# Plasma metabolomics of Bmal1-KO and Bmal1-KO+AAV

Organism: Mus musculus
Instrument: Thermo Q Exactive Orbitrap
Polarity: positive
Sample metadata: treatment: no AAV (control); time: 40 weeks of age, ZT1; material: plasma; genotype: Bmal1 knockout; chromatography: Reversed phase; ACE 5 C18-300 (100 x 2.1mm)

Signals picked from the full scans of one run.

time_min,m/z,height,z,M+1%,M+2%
0.90,176.008,1.9e5,-,-,-
0.90,189.039,1.0e5,-,-,-
0.90,117.068,6.2e5,-,-,-
0.90,154.026,7.0e5,-,-,-
0.90,160.034,5.6e5,1,6,-
0.90,101.060,5.2e5,-,-,-
0.90,119.070,2.7e5,-,-,-
0.90,195.023,2.5e5,-,-,-
0.90,175.036,2.2e5,-,-,-
0.90,127.075,1.8e5,-,-,-
0.90,197.089,1.6e5,-,-,-
0.90,210.997,1.4e5,-,-,-
0.90,392.901,1.1e5,-,-,-
0.91,137.081,3.9e5,-,-,-
0.91,91.055,2.3e5,-,-,-
0.91,129.127,1.7e5,-,-,-
0.91,120.987,3.4e5,-,-,-
0.91,134.027,2.5e5,-,-,-
0.91,112.051,1.5e5,-,-,-
0.92,213.063,2.4e5,-,-,-
0.92,273.047,9.1e5,1,10,6
0.92,257.074,4.7e5,1,10,-
0.92,365.104,4.4e5,-,-,-
0.92,131.930,3.4e5,-,-,-
0.92,381.078,1.6e5,-,-,-
0.93,270.966,2.5e5,-,-,-
0.93,265.022,1.9e5,-,-,-
0.93,141.090,1.4e5,-,-,-
0.93,71.050,1.1e5,-,-,-
0.93,198.097,6.5e5,-,-,-
0.93,172.956,3.3e5,-,-,-
0.93,174.953,1.1e5,-,-,-
0.93,121.101,1.0e5,-,-,-
0.94,148.096,5.2e5,-,-,-
0.94,139.531,2.5e5,-,-,-
0.94,173.051,2.3e5,-,-,-
0.94,241.079,2.2e5,-,-,-
0.94,149.940,2.2e5,-,-,-
0.94,356.959,1.4e5,-,-,-
0.94,254.149,1.3e5,-,-,-
0.94,299.001,1.1e5,-,-,-
0.94,158.961,4.0e5,-,-,-
0.94,319.003,2.9e5,-,-,-
0.94,192.014,2.2e5,-,-,-
0.94,334.977,2.2e5,-,-,-
0.94,152.021,1.9e5,-,-,-
0.94,212.017,1.1e5,-,-,-
0.95,285.127,2.3e5,-,-,-
0.95,184.058,1.3e5,-,-,-
0.95,119.016,8.3e5,-,-,-
0.95,277.019,8.2e5,1,10,5
0.95,176.040,4.0e5,-,-,-
0.95,280.995,3.3e5,-,-,-
0.95,157.077,3.1e5,-,-,-
0.95,441.108,2.7e5,-,-,-
0.95,113.964,2.0e5,-,-,-
0.95,130.966,1.9e5,-,-,-
0.95,133.927,1.1e5,-,-,-
0.95,283.027,1.1e5,-,-,-
0.95,361.018,1.9e5,-,-,-
0.95,187.107,1.9e5,-,-,-
0.95,477.119,1.6e5,-,-,-
0.95,136.042,1.5e5,-,-,-
0.95,376.993,1.5e5,-,-,-
0.95,125.060,1.3e5,-,-,-
0.95,389.972,1.2e5,-,-,-
0.95,153.054,1.1e5,-,-,-
0.95,392.114,1.1e5,-,-,-
0.95,148.039,1.0e5,-,-,-
0.95,231.097,6.6e5,1,10,-
0.95,355.011,4.5e5,-,-,-
0.95,455.137,4.1e5,1,24,-
0.95,433.156,3.9e5,1,11,-
0.95,72.056,2.3e5,-,-,-
0.95,519.100,1.8e5,-,-,-
0.95,184.985,1.7e5,-,-,-
0.95,175.144,1.7e5,-,-,-
0.95,87.079,1.5e5,-,-,-
0.95,136.092,1.5e5,-,-,-
0.95,448.123,1.4e5,-,-,-
0.95,113.096,1.2e5,-,-,-
0.95,194.158,1.1e5,-,-,-
0.95,405.946,1.0e5,-,-,-
0.96,266.164,6.1e5,-,-,-
0.96,185.042,5.2e5,-,-,-
0.96,367.990,5.0e5,-,-,-
0.96,163.111,2.6e5,-,-,-
0.96,555.111,2.6e5,-,-,-
0.96,252.174,2.4e5,-,-,-
0.96,383.964,2.3e5,-,-,-
0.96,562.082,2.1e5,1,40,-
0.96,141.066,1.5e5,-,-,-
0.96,584.063,1.5e5,-,-,-
0.96,171.076,2.4e5,-,-,-
0.96,93.074,2.1e5,-,-,-
0.96,553.133,1.8e5,-,-,-
0.96,375.017,1.6e5,-,-,-
0.96,128.070,1.5e5,-,-,-
0.96,344.012,1.4e5,-,-,-
0.96,115.050,1.2e5,-,-,-
0.96,353.034,7.3e5,1,15,6
0.96,533.129,3.8e5,1,28,-
0.96,199.071,2.7e5,-,-,-
0.96,143.997,1.2e5,-,-,-
0.97,250.159,3.2e5,-,-,-
0.97,359.043,2.7e5,-,-,-
0.97,631.125,1.6e5,-,-,-
0.97,190.037,1.3e5,-,-,-
0.97,200.972,1.2e5,-,-,-
0.97,179.048,1.1e5,-,-,-
0.97,215.164,1.1e5,-,-,-
0.97,651.132,1.1e5,-,-,-
0.97,245.135,6.9e5,-,-,-
0.97,276.190,5.2e5,-,-,-
0.97,424.166,4.2e5,-,-,-
0.97,88.039,2.8e5,-,-,-
0.97,645.124,2.7e5,-,-,-
0.97,214.050,1.7e5,-,-,-
0.97,187.144,1.5e5,-,-,-
0.97,660.079,1.3e5,-,-,-
0.97,629.150,5.2e5,1,14,-
0.97,189.134,4.5e5,-,-,-
0.97,231.145,3.5e5,-,-,-
0.97,207.169,2.2e5,-,-,-
0.97,276.119,2.2e5,-,-,-
0.97,205.154,2.2e5,-,-,-
0.97,190.118,2.1e5,-,-,-
0.97,349.015,2.0e5,-,-,-
0.97,256.056,1.3e5,-,-,-
0.98,117.085,7.2e5,-,-,-
0.98,609.146,5.5e5,1,28,-
0.98,115.063,4.2e5,-,-,-
0.98,205.118,3.9e5,-,-,-
0.98,269.124,3.2e5,-,-,-
0.98,286.103,1.7e5,-,-,-
0.98,314.095,4.1e5,-,-,-
0.98,152.070,1.6e5,-,-,-
0.98,173.128,9.5e5,1,6,-
0.98,406.154,3.3e5,-,-,-
0.98,111.117,1.9e5,-,-,-
0.99,130.086,8.0e5,-,-,-
0.99,638.098,4.3e5,-,-,-
0.99,213.123,3.5e5,-,-,-
0.99,901.235,3.5e5,1,22,-
0.99,192.032,2.7e5,-,-,-
0.99,218.185,1.2e5,-,-,-
0.99,279.119,4.4e5,-,-,-
0.99,639.105,4.0e5,-,-,-
0.99,930.189,3.7e5,1,52,-
0.99,921.238,2.4e5,-,-,-
1.00,88.039,4.8e5,-,-,-
1.00,293.525,1.6e5,-,-,-
1.00,86.060,2.3e5,-,-,-
1.00,359.005,1.6e5,-,-,-
1.00,163.110,5.9e5,-,-,-
1.00,262.176,2.4e5,-,-,-
1.00,246.181,1.6e5,-,-,-
1.00,372.101,1.5e5,-,-,-
1.01,114.055,5.6e5,-,-,-
1.01,83.061,2.9e5,-,-,-
1.01,129.091,2.3e5,-,-,-
1.01,145.097,7.7e5,-,-,-
1.01,248.097,4.4e5,-,-,-
1.01,121.050,5.9e5,-,-,-
1.01,220.974,3.2e5,-,-,-
1.01,647.098,2.2e5,-,-,-
1.01,205.001,1.6e5,-,-,-
1.01,159.005,1.5e5,-,-,-
1.01,75.044,5.1e5,-,-,-
1.01,161.091,1.4e5,-,-,-
1.01,230.187,1.3e5,-,-,-
1.02,174.095,4.1e5,-,-,-
1.02,109.101,2.3e5,-,-,-
1.02,102.051,2.0e5,-,-,-
1.02,215.015,4.0e5,-,-,-
1.02,116.107,5.8e5,-,-,-
1.02,237.097,4.3e5,-,-,-
1.02,104.042,2.3e5,-,-,-
1.02,623.133,2.2e5,-,-,-
1.02,649.096,1.1e5,-,-,-
1.03,357.007,2.5e5,-,-,-
1.03,641.105,1.4e5,-,-,-
1.03,359.005,1.8e5,-,-,-
1.03,178.009,1.5e5,-,-,-
1.03,290.169,1.3e5,-,-,-
1.03,168.032,1.7e5,-,-,-
1.03,133.069,1.6e5,-,-,-
1.03,292.574,1.3e5,-,-,-
1.04,271.088,1.5e5,-,-,-
1.04,134.044,6.1e5,-,-,-
1.04,221.153,3.6e5,-,-,-
1.04,104.034,1.8e5,-,-,-
1.04,176.091,1.2e5,-,-,-
1.04,642.104,1.2e5,-,-,-
1.05,166.025,3.2e5,-,-,-
1.05,126.022,3.1e5,-,-,-
1.05,147.112,2.8e5,-,-,-
1.05,199.070,1.6e5,-,-,-
1.05,253.179,1.4e5,-,-,-
1.05,168.065,1.2e5,-,-,-
1.05,76.040,1.2e5,-,-,-
1.05,126.016,1.1e5,-,-,-
1.05,199.169,1.9e5,-,-,-
1.05,102.051,1.4e5,-,-,-
1.05,205.081,6.6e5,-,-,-
1.05,176.055,3.7e5,-,-,-
1.05,153.091,2.0e5,-,-,-
1.05,117.091,1.9e5,-,-,-
1.06,350.015,3.8e5,-,-,-
1.06,242.114,2.0e5,-,-,-
1.06,255.097,1.6e5,-,-,-
1.06,233.150,1.4e5,-,-,-
1.06,153.054,1.2e5,-,-,-
1.06,203.102,4.5e5,-,-,-
1.06,262.176,3.1e5,-,-,-
1.06,188.074,2.2e5,-,-,-
1.06,217.154,1.0e5,-,-,-
1.06,88.076,1.0e5,-,-,-
1.07,139.531,3.0e5,-,-,-
1.07,175.511,1.1e5,-,-,-
1.07,132.102,4.6e5,-,-,-
1.07,173.128,3.6e5,-,-,-
1.07,201.015,3.1e5,-,-,-
1.07,274.102,1.6e5,-,-,-
1.07,223.063,1.3e5,-,-,-
1.07,320.180,1.2e5,-,-,-
1.07,70.065,1.1e5,-,-,-
1.07,145.049,6.0e5,-,-,-
1.07,192.032,3.5e5,-,-,-
1.07,248.122,3.4e5,-,-,-
1.07,113.060,3.3e5,-,-,-
1.07,215.149,3.0e5,-,-,-
1.07,159.112,2.7e5,-,-,-
1.07,174.012,2.6e5,-,-,-
1.07,146.081,1.6e5,-,-,-
1.07,171.062,1.4e5,-,-,-
1.07,109.028,1.2e5,-,-,-
1.07,85.029,6.7e5,-,-,-
1.07,130.526,1.8e5,-,-,-
1.08,347.016,7.2e5,-,-,-
1.08,262.984,2.4e5,-,-,-
1.08,158.081,1.3e5,-,-,-
1.08,183.079,1.1e5,-,-,-
1.08,247.012,1.0e5,-,-,-
1.08,180.086,1.9e5,-,-,-
1.08,117.102,1.5e5,-,-,-
1.08,158.037,1.3e5,-,-,-
1.08,129.066,3.4e5,-,-,-
1.08,335.154,1.4e5,-,-,-
1.08,154.967,1.0e5,-,-,-
1.09,168.081,1.7e5,-,-,-
1.09,348.017,1.2e5,-,-,-
1.09,157.133,7.3e5,1,11,-
1.09,200.972,1.7e5,-,-,-
1.09,223.988,1.3e5,-,-,-
1.09,220.180,1.2e5,-,-,-
1.10,148.096,9.5e5,1,7,-
1.10,367.990,1.2e5,-,-,-
1.10,175.071,2.5e5,-,-,-
1.10,217.068,2.5e5,-,-,-
1.10,139.963,2.3e5,-,-,-
1.10,280.995,1.9e5,-,-,-
1.10,158.044,1.4e5,-,-,-
1.10,113.964,3.3e5,-,-,-
1.10,275.171,2.7e5,-,-,-
1.10,127.075,1.8e5,-,-,-
1.10,169.122,1.6e5,-,-,-
1.10,129.055,1.5e5,-,-,-
1.10,167.106,1.3e5,-,-,-
1.10,256.056,1.2e5,-,-,-
1.10,166.083,1.1e5,-,-,-
1.11,287.196,4.5e5,1,20,-
1.11,131.929,3.0e5,-,-,-
1.11,109.032,1.7e5,-,-,-
1.11,225.123,1.5e5,-,-,-
1.11,261.181,3.0e5,-,-,-
1.11,172.956,2.6e5,-,-,-
1.11,88.023,2.6e5,-,-,-
1.11,86.060,2.2e5,-,-,-
1.12,128.070,1.9e5,-,-,-
1.12,353.034,1.5e5,-,-,-
1.12,163.964,1.1e5,-,-,-
1.12,157.974,1.1e5,-,-,-
1.12,161.969,2.5e5,-,-,-
1.12,149.940,1.8e5,-,-,-
1.12,276.190,1.1e5,-,-,-
1.12,182.985,9.1e5,1,6,-
1.12,189.123,4.8e5,1,8,-
1.12,146.044,3.6e5,-,-,-
1.12,419.158,1.5e5,-,-,-
1.12,145.954,1.3e5,-,-,-
1.13,128.034,2.1e5,-,-,-
1.13,229.974,1.6e5,-,-,-
1.13,89.024,3.2e5,-,-,-
1.13,292.958,1.6e5,-,-,-
1.13,180.068,3.2e5,-,-,-
1.14,99.531,3.3e5,-,-,-
1.14,418.155,7.4e5,-,-,-
1.14,119.034,5.8e5,-,-,-
1.14,229.118,5.2e5,1,11,-
1.14,201.086,2.7e5,-,-,-
1.14,146.081,2.3e5,-,-,-
1.14,160.096,1.5e5,-,-,-
1.14,242.014,1.4e5,-,-,-
1.15,117.055,6.3e5,-,-,-
1.15,148.060,6.2e5,-,-,-
1.15,308.090,2.9e5,-,-,-
1.15,232.101,2.5e5,-,-,-
1.15,213.123,1.6e5,-,-,-
1.15,243.117,1.2e5,-,-,-
1.15,171.062,6.9e5,1,8,-
1.15,113.060,5.7e5,1,5,-
1.15,149.080,4.2e5,-,-,-
1.15,184.985,3.9e5,-,-,-
1.15,170.042,2.8e5,-,-,-
1.15,106.050,2.3e5,-,-,-
1.15,111.080,1.2e5,-,-,-
1.15,141.065,9.3e5,1,7,7
1.15,143.958,3.1e5,-,-,-
1.15,226.118,2.4e5,-,-,-
1.15,140.961,1.3e5,-,-,-
1.16,217.118,4.1e5,-,-,-
1.16,334.160,2.2e5,-,-,-
1.16,217.154,1.2e5,-,-,-
1.16,218.185,1.4e5,-,-,-
1.16,261.108,1.1e5,-,-,-
1.16,125.986,4.5e5,-,-,-
1.16,110.009,3.1e5,-,-,-
1.16,266.159,2.1e5,-,-,-
1.17,111.117,2.1e5,-,-,-
1.17,113.096,1.4e5,-,-,-
1.17,212.104,1.1e5,-,-,-
1.17,232.201,6.0e5,-,-,-
1.17,116.108,4.8e5,-,-,-
1.17,253.079,1.8e5,-,-,-
1.17,269.053,1.7e5,-,-,-
1.17,298.148,1.3e5,-,-,-
1.17,291.165,1.1e5,-,-,-
1.18,403.174,3.5e5,1,12,-
1.18,162.049,3.5e5,-,-,-
1.18,463.087,1.9e5,-,-,-
1.18,457.167,4.0e5,1,32,-
1.18,235.165,2.8e5,-,-,-
1.18,73.078,2.7e5,-,-,-
1.18,347.173,1.7e5,-,-,-
1.18,320.180,1.6e5,-,-,-
1.18,85.065,1.4e5,-,-,-
1.18,87.081,1.1e5,-,-,-
1.18,544.167,4.4e5,-,-,-
1.18,181.052,2.3e5,-,-,-
1.18,103.076,1.3e5,-,-,-
1.18,97.065,1.3e5,-,-,-
1.18,298.131,1.2e5,-,-,-
1.18,100.076,1.1e5,-,-,-
1.19,361.164,5.5e5,-,-,-
1.19,127.032,2.9e5,-,-,-
1.19,198.123,2.1e5,-,-,-
1.19,84.960,1.9e5,-,-,-
1.19,156.042,2.4e5,-,-,-
1.19,497.138,2.1e5,-,-,-
1.19,270.048,1.5e5,-,-,-
1.19,545.168,1.1e5,-,-,-
1.20,187.107,8.1e5,1,12,-
1.20,187.144,5.9e5,-,-,-
1.20,246.090,4.2e5,-,-,-
1.20,229.087,3.4e5,-,-,-
1.20,481.165,2.6e5,1,17,-
1.20,274.085,1.9e5,-,-,-
1.20,70.013,1.7e5,-,-,-
1.20,159.112,1.3e5,-,-,-
1.20,136.021,1.2e5,-,-,-
1.20,233.094,1.2e5,-,-,-
1.20,99.081,3.2e5,-,-,-
1.20,99.044,2.7e5,-,-,-
1.20,73.065,1.9e5,-,-,-
1.20,111.044,1.4e5,-,-,-
1.20,102.971,1.2e5,-,-,-
1.20,106.992,1.1e5,-,-,-
1.20,90.526,5.1e5,-,-,-
1.20,235.128,1.5e5,-,-,-
1.20,95.086,1.1e5,-,-,-
1.21,263.123,3.1e5,-,-,-
1.21,190.107,2.3e5,-,-,-
1.21,162.076,1.6e5,-,-,-
1.21,109.065,1.0e5,-,-,-
1.22,97.029,9.0e5,1,8,-
1.22,143.031,5.1e5,-,-,-
1.22,115.039,3.0e5,-,-,-
1.22,75.045,2.0e5,-,-,-
1.22,155.031,3.4e5,-,-,-
1.22,88.023,3.3e5,-,-,-
1.22,118.122,2.9e5,-,-,-
1.22,175.031,1.9e5,-,-,-
1.23,131.118,3.5e5,1,8,-
1.23,158.002,2.4e5,-,-,-
1.23,130.008,2.6e5,-,-,-
1.23,129.102,1.4e5,-,-,-
1.23,387.150,1.1e5,-,-,-
1.24,79.018,6.6e5,-,-,-
1.24,99.531,3.5e5,-,-,-
